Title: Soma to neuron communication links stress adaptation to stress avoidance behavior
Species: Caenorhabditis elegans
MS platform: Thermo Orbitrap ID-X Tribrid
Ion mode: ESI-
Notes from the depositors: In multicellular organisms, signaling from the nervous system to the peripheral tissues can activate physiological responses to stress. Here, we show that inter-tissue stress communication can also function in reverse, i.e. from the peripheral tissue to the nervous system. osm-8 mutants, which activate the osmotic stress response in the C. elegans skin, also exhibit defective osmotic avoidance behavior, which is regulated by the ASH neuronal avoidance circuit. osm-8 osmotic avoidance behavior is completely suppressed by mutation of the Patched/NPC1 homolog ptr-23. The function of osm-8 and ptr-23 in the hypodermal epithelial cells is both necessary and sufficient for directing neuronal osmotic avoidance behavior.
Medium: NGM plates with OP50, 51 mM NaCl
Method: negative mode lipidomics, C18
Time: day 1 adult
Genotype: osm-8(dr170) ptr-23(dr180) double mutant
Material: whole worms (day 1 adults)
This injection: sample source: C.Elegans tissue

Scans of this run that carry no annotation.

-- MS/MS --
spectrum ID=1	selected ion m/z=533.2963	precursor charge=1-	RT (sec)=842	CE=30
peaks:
[208.0415, 96.9],
[316.0624, 89.6],
[409.7650, 92.9],
[447.2346, 100.0]

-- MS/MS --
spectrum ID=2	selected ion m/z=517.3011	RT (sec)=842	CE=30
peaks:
[59.0139, 100.0],
[102.0334, 33.5],
[129.8403, 32.2],
[263.1612, 37.2],
[484.0082, 34.5]

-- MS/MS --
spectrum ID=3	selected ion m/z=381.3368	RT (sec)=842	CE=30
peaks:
[133.8416, 10.9],
[213.8414, 13.3],
[283.9484, 11.8],
[303.1737, 12.0],
[321.2105, 10.9],
[375.0294, 12.1],
[381.3323, 100.0]

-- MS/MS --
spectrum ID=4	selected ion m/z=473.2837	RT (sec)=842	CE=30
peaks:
[59.0139, 33.3],
[87.0090, 8.8],
[89.9971, 6.0],
[97.0655, 8.4],
[473.2812, 100.0]

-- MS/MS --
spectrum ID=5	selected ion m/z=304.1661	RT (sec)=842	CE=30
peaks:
[59.0139, 23.8],
[141.0171, 24.7],
[156.8368, 20.2],
[258.8185, 19.0],
[304.1695, 100.0]

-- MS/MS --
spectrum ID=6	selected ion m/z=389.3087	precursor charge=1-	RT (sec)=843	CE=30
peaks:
[54.1127, 3.9],
[59.0138, 100.0],
[63.2194, 3.8],
[81.8087, 3.8],
[94.8027, 3.7],
[138.2506, 3.7],
[192.4717, 3.4],
[318.0173, 4.8]

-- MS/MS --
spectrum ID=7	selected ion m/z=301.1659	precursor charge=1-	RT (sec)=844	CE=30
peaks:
[59.0138, 2.1],
[87.0086, 0.7],
[217.0718, 8.8],
[285.1348, 6.7],
[301.1659, 100.0]

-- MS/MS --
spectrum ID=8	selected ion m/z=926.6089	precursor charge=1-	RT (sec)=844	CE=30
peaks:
[141.0167, 100.0],
[267.2329, 5.0],
[295.2646, 4.4],
[770.5712, 3.5]

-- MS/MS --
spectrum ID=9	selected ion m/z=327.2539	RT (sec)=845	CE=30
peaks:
[59.0138, 51.6],
[101.0199, 16.5],
[309.2459, 24.3],
[327.2574, 100.0]

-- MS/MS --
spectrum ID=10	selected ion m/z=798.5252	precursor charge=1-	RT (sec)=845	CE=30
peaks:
[94.9370, 11.4],
[253.2172, 100.0],
[267.2341, 28.8],
[281.2497, 50.7],
[283.2656, 37.7],
[293.2492, 19.5],
[466.3531, 13.8],
[529.1683, 12.2],
[593.1364, 11.4],
[716.5212, 24.1],
[768.6494, 14.2]

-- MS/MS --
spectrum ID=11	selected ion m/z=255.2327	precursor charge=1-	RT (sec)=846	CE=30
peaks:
[87.0084, 0.8],
[255.2324, 100.0]

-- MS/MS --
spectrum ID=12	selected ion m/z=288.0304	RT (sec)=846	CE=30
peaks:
[59.0138, 100.0],
[185.9635, 6.0],
[203.9729, 13.2],
[227.9730, 17.3],
[228.9802, 3.9]

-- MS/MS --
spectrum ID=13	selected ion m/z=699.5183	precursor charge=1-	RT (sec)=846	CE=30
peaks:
[99.9030, 13.4],
[212.9472, 12.3],
[239.2025, 33.5],
[279.2322, 100.0],
[371.0158, 13.2],
[529.5850, 13.2],
[532.8705, 13.2]

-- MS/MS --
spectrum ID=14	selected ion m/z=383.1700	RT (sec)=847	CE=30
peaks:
[58.8348, 79.4],
[59.0138, 100.0],
[228.6463, 81.7],
[301.1628, 91.6]

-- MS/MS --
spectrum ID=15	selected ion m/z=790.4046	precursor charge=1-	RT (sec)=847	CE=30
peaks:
[438.8936, 77.9],
[786.3975, 100.0]

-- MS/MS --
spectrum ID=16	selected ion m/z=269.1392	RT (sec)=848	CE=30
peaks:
[72.9931, 100.0]

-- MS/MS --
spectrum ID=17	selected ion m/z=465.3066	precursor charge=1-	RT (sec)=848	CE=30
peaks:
[59.0139, 100.0],
[117.8955, 20.2],
[175.1120, 18.3],
[405.2868, 36.9]

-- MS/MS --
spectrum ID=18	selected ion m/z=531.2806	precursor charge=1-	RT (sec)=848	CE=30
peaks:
[59.0138, 100.0],
[87.0089, 45.8],
[192.0622, 34.3],
[217.1572, 37.0],
[292.3408, 36.7],
[341.1147, 45.2],
[436.1277, 41.5]

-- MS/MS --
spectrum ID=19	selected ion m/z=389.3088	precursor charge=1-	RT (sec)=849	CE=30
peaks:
[59.0138, 100.0],
[62.1269, 4.4],
[71.5439, 3.5],
[87.0089, 6.9],
[101.3693, 3.9],
[113.0605, 4.4],
[121.3467, 4.3],
[157.3945, 4.1],
[166.2368, 4.1]

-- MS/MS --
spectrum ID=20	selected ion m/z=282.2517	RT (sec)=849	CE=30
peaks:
[52.2779, 6.4],
[69.1795, 6.1],
[71.2787, 6.0],
[97.0284, 6.8],
[104.0994, 7.7],
[120.4553, 6.7],
[149.2894, 6.2],
[213.6188, 7.0],
[282.2517, 100.0]

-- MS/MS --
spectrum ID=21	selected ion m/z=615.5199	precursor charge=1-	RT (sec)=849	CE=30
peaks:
[86.0194, 91.3],
[220.7901, 84.9],
[531.8660, 100.0],
[548.1745, 82.8]

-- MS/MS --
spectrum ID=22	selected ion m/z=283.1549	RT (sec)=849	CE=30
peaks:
[83.0501, 100.0]

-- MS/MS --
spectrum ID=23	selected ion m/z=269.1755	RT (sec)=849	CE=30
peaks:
[97.0660, 46.6],
[269.1768, 100.0]

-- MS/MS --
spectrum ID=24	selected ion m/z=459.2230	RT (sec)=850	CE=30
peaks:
[59.0138, 100.0],
[212.2251, 23.6],
[270.8010, 21.9]

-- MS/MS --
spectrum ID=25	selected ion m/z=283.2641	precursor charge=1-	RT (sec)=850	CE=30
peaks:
[99.0452, 0.8],
[283.2639, 100.0]

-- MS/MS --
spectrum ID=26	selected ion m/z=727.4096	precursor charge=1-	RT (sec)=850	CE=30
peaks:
[92.8754, 11.2],
[153.1668, 11.6],
[245.8256, 12.1],
[277.2184, 32.9],
[278.2214, 38.6],
[279.2315, 69.6],
[280.2370, 27.8],
[301.1655, 100.0],
[302.1704, 14.1],
[389.0899, 13.5],
[521.4766, 12.4],
[606.3421, 14.8]

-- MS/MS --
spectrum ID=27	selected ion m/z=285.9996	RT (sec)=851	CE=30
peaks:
[59.0137, 100.0],
[109.0285, 20.7],
[267.1985, 21.4]

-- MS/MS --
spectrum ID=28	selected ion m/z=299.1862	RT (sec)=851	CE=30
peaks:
[59.0137, 91.5],
[87.0087, 62.8],
[126.0329, 36.9],
[217.0025, 84.0],
[223.2797, 36.2],
[299.1885, 100.0]

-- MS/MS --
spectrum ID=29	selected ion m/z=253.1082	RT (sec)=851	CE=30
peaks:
[121.8786, 14.2],
[209.1540, 100.0],
[222.0542, 19.9],
[237.1296, 17.7]

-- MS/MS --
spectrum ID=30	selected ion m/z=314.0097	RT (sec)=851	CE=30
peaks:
[59.0138, 100.0],
[87.0088, 87.9],
[104.1069, 40.3],
[123.9776, 43.0],
[246.1937, 45.0],
[253.9888, 44.6],
[285.9587, 40.7]
